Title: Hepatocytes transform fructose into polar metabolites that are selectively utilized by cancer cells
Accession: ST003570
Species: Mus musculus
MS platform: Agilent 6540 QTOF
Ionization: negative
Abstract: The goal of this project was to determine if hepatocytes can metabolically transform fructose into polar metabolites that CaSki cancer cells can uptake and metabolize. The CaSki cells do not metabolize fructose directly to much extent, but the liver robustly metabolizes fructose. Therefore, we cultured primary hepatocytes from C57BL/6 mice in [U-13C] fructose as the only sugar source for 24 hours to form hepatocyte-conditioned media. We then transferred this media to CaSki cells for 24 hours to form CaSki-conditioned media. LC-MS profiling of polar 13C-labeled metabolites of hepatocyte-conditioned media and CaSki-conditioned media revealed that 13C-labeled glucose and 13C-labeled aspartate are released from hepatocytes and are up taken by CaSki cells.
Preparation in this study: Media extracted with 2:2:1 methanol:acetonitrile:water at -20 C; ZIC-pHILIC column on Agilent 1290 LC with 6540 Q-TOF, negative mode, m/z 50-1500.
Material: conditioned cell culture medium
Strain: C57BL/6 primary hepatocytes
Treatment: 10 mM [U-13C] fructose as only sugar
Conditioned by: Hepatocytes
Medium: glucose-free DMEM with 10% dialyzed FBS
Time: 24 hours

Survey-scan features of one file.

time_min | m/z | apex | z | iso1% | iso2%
5.25 | 221.056 | 1.9e4 | - | - | -
5.25 | 136.923 | 4.6e3 | - | - | -
5.26 | 223.053 | 7.0e3 | - | - | -
5.28 | 241.056 | 2.4e3 | - | - | -
5.29 | 130.961 | 9.6e3 | - | - | -
5.29 | 90.937 | 7.5e3 | - | - | -
5.29 | 136.888 | 2.9e3 | - | - | -
5.33 | 256.064 | 2.8e3 | - | - | -
5.34 | 74.963 | 3.5e3 | - | - | -
5.36 | 735.591 | 2.9e3 | 1 | 64 | 49
5.36 | 217.037 | 2.3e3 | - | - | -
5.38 | 132.870 | 1.2e4 | - | - | -
5.39 | 134.867 | 1.3e4 | - | - | -
5.39 | 134.890 | 7.2e3 | - | - | -
5.41 | 280.057 | 3.2e3 | - | - | -
5.41 | 244.097 | 2.8e3 | - | - | -
5.43 | 134.927 | 9.1e3 | - | - | -
5.43 | 278.059 | 8.1e3 | - | - | -
5.44 | 330.923 | 1.9e4 | 1 | 28 | 49
5.44 | 134.871 | 1.2e4 | - | - | -
5.44 | 239.063 | 5.8e3 | 1 | 18 | 43
5.44 | 329.927 | 4.9e3 | - | - | -
5.46 | 434.898 | 2.8e3 | - | - | -
5.46 | 217.034 | 2.4e3 | - | - | -
5.48 | 243.068 | 5.4e3 | - | - | -
5.48 | 244.099 | 3.0e3 | - | - | -
5.58 | 136.866 | 4.6e3 | - | - | -
5.64 | 248.061 | 2.3e3 | - | - | -
5.96 | 274.074 | 4.4e3 | - | - | -
5.96 | 272.070 | 2.4e3 | - | - | -
5.99 | 253.946 | 2.6e3 | - | - | -
5.99 | 272.067 | 2.5e3 | - | - | -
6.01 | 273.079 | 2.3e3 | - | - | -
6.03 | 174.961 | 1.1e4 | - | - | -
6.03 | 288.913 | 2.8e3 | - | - | -
6.03 | 168.860 | 2.5e3 | - | - | -
6.03 | 271.064 | 2.4e3 | - | - | -
6.04 | 182.837 | 3.5e3 | - | - | -
6.04 | 251.949 | 3.1e3 | - | - | -
6.04 | 166.864 | 2.2e3 | - | - | -
